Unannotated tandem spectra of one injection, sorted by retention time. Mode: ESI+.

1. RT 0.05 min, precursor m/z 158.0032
m/z 78.9975;9.6 88.9689;9.4 90.9481;11.4 97.0080;34.2 106.9922;47.0 107.9507;9.5 113.9638;9.2 125.0026;100.0 125.9610;11.8 128.9508;48.9 131.9742;7.4 135.9453;27.0 146.9612;33.8 153.9558;17.3

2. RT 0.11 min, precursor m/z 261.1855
m/z 120.0809;22.6 137.9659;17.0 149.0234;19.1 154.9687;15.8 155.9746;78.4 177.9827;39.1 182.0347;4.2 205.1253;14.3 220.8859;4.4 239.9350;5.9 239.9863;4.0 244.0949;5.7 255.9379;4.1 261.1845;100.0

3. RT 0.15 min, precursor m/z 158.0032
m/z 78.9976;8.6 88.9689;6.8 90.9481;9.6 97.0080;34.8 106.9922;46.8 107.9507;6.0 113.9639;12.3 125.0026;100.0 125.9610;8.0 128.9508;34.5 131.9742;10.3 135.9453;19.0 146.9613;23.5 153.9558;12.5

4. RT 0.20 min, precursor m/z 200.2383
m/z 78.9976;9.2 84.9602;7.9 90.9481;5.5 97.0080;54.0 116.1436;8.1 118.9428;4.1 120.0237;21.3 128.9507;2.8 130.0079;53.9 136.9531;5.4 148.0184;78.9 155.9746;2.9 177.9561;6.9 200.2371;100.0

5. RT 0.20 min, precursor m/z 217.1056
m/z 84.9602;12.5 102.9706;3.6 123.0244;2.9 141.0004;2.5 155.9744;5.2 180.9326;3.2 180.9597;15.4 182.9583;9.6 194.9444;3.0 194.9738;3.7 198.9703;6.4 200.9661;9.6 208.9545;7.1 217.1044;100.0

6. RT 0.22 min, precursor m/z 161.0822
m/z 79.0296;10.6 92.0499;7.3 93.0452;50.1 95.0609;13.8 96.0448;21.4 105.0715;5.5 108.0559;6.6 111.0557;7.7 117.0563;6.8 119.0605;17.4 120.0558;77.1 121.0644;24.3 134.0712;15.3 161.0842;100.0

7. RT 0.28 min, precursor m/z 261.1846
m/z 86.0610;14.8 88.0226;13.9 116.0539;16.5 120.0823;65.4 149.0254;100.0 169.0531;14.3 205.1254;52.0 219.1759;14.2 239.0981;27.3

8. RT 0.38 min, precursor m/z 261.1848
m/z 77.8855;9.2 86.0612;11.3 103.8985;9.5 120.0823;50.7 149.0232;100.0 205.1242;21.1 219.1761;10.2 239.0973;11.2 244.2455;9.7

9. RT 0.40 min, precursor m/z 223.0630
m/z 81.0709;68.7 95.0868;84.8 105.0706;100.0 107.0868;99.7 107.1216;70.4 114.0924;67.5 117.0581;69.3 121.1021;72.0 167.1087;86.2

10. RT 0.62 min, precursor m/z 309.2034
m/z 80.0042;11.7 84.9610;16.6 89.0609;18.3 91.0498;9.2 105.0342;12.4 111.1176;10.3 136.0773;45.4 143.1197;16.1 147.0817;21.2 165.0564;46.7 175.0754;100.0 182.0837;47.7 286.9352;46.1

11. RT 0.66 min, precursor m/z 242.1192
m/z 84.0455;3.1 84.9608;3.5 95.0865;5.0 105.0338;100.0 106.0383;7.0 109.1023;3.7 139.9837;9.2 195.9462;7.6 196.9422;6.7 218.9625;5.8 219.9570;3.7 220.8893;3.4 220.9093;9.1 242.1187;26.9

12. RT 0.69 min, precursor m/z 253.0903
m/z 84.9612;6.7 87.0455;8.0 136.0134;17.0 141.0548;9.4 179.0174;100.0 195.1408;7.4 197.1173;20.2 207.0487;67.3 208.0547;7.6 208.9872;6.7 210.0879;17.1 213.9225;37.5 231.0043;8.3 231.9374;9.9

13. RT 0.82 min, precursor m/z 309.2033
m/z 91.9900;12.0 109.1027;18.1 114.9628;12.0 147.0813;13.3 158.8096;10.5 168.0690;11.7 175.0778;100.0 265.1833;46.2

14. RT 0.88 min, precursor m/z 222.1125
m/z 91.0556;13.3 119.0493;44.1 135.0457;13.4 137.9659;8.5 155.9745;43.5 156.9825;16.6 163.0412;14.1 165.0546;9.6 176.9806;10.5 177.9562;32.4 178.1252;35.9 199.9964;8.0 200.9721;42.8 222.1159;100.0

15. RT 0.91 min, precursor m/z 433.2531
m/z 78.9213;1.8 118.0865;100.0 119.0907;7.0 170.8906;2.2 229.0033;3.6 313.2866;2.0 316.1750;70.0 317.1809;16.0 433.2563;6.1

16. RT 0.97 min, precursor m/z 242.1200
m/z 83.0867;2.7 95.0869;3.2 105.0339;100.0 106.0385;7.3 139.9840;5.9 195.9464;7.9 196.9427;6.7 203.8858;2.7 208.8866;2.8 218.9624;5.9 219.9599;9.1 220.8893;2.7 220.9095;12.4 242.1179;33.5

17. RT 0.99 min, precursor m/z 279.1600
m/z 84.9603;17.3 120.0809;14.3 149.0233;100.0 150.0285;10.2 200.9214;22.7 218.9290;15.4 219.0600;13.2 228.9136;24.2 246.9282;12.8 251.1200;4.1 256.9079;24.7 257.0860;14.9 274.9200;14.2 279.1622;8.9

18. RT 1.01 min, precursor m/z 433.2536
m/z 90.9780;1.6 108.8536;1.4 117.9805;1.4 118.0865;100.0 119.0912;5.6 172.0986;2.3 308.2362;1.6 316.1751;76.4 317.1779;14.9 332.9565;1.9 409.8125;1.9

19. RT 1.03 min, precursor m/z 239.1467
m/z 84.9603;23.5 89.0602;99.0 90.0645;9.4 95.0868;10.2 133.0858;41.9 176.9353;10.9 193.9504;11.3 194.9433;100.0 200.9215;13.4 212.9573;10.7 215.9668;9.2 216.0574;15.2 217.9593;90.4 218.9320;10.7

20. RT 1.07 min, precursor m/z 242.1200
m/z 81.0711;3.0 84.9607;3.3 95.0868;4.0 105.0338;100.0 106.0383;8.6 139.9839;7.0 194.9456;2.6 195.9463;9.8 196.9430;8.0 208.8852;3.4 218.9629;8.4 219.9589;9.4 220.9055;15.9 242.1177;31.4

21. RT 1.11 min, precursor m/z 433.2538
m/z 94.8873;1.1 118.0865;100.0 119.0913;6.8 172.0988;2.7 229.0050;2.2 316.1750;71.1 317.1786;16.9 318.1877;1.5

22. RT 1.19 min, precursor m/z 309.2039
m/z 84.9609;7.3 84.9802;5.5 147.0820;14.2 175.0754;70.5 265.1828;13.0 286.9279;11.9 309.2037;100.0

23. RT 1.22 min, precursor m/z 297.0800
m/z 84.9608;7.2 108.0823;14.0 118.0652;100.0 136.0773;16.0 154.0880;18.2 161.0605;8.4 193.0250;16.6 228.9162;4.9 236.0306;5.7 256.9076;20.7 274.9214;14.3 281.0536;5.3 283.0299;28.1 284.0323;6.3

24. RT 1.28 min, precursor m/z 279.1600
m/z 84.9612;13.9 120.0809;29.3 149.0232;100.0 150.0284;10.7 200.9182;26.6 218.9302;15.3 219.0605;18.0 228.9138;25.0 246.9274;9.0 256.8845;5.2 256.9075;30.5 257.0858;21.3 274.9187;18.3 279.1613;9.8

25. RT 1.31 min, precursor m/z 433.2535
m/z 118.0864;100.0 119.0898;5.9 138.0925;1.1 172.0991;5.2 316.1232;2.8 316.1415;4.3 316.1750;79.9 317.1783;16.9 433.2531;6.9

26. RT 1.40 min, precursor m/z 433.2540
m/z 118.0864;100.0 119.0898;6.2 138.0912;1.8 172.0971;2.6 316.1750;65.7 317.1784;12.6 318.1794;1.3 433.2526;5.9

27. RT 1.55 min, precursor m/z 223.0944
m/z 93.0703;27.7 119.0494;44.1 121.0664;27.3 155.9745;88.0 156.9839;30.1 163.0389;18.9 165.0545;40.2 176.9808;26.8 177.9563;64.8 178.1227;35.4 199.9968;30.6 200.9720;91.7 205.0429;25.6 223.0972;100.0

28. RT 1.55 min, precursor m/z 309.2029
m/z 119.0859;8.5 147.0816;19.8 175.0750;100.0 286.9350;37.5

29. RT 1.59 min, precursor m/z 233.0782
m/z 84.9602;79.6 88.0227;14.9 99.9885;45.5 113.9654;45.4 117.9990;41.0 131.9758;16.1 163.0286;19.4 176.9403;15.8 193.1340;16.8 204.9355;24.8 207.0568;55.7 210.9504;72.9 224.9027;29.3 233.0783;100.0

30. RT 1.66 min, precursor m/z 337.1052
m/z 79.1043;1.1 84.9610;1.8 136.0756;12.0 164.1876;1.4 273.6996;1.4 296.1520;1.8 315.8878;1.6 337.1042;100.0

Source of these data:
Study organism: Homo sapiens
MS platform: Q Exactive
Preparation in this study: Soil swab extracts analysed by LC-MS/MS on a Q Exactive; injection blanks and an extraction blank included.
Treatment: corpse decomposition
Time: 6 days since placement
Health: post rupture
Material: soil beneath corpse left hip
Setting: pine forest
Title: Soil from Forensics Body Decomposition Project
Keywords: Corpse, Swab, Decomposition
Accession: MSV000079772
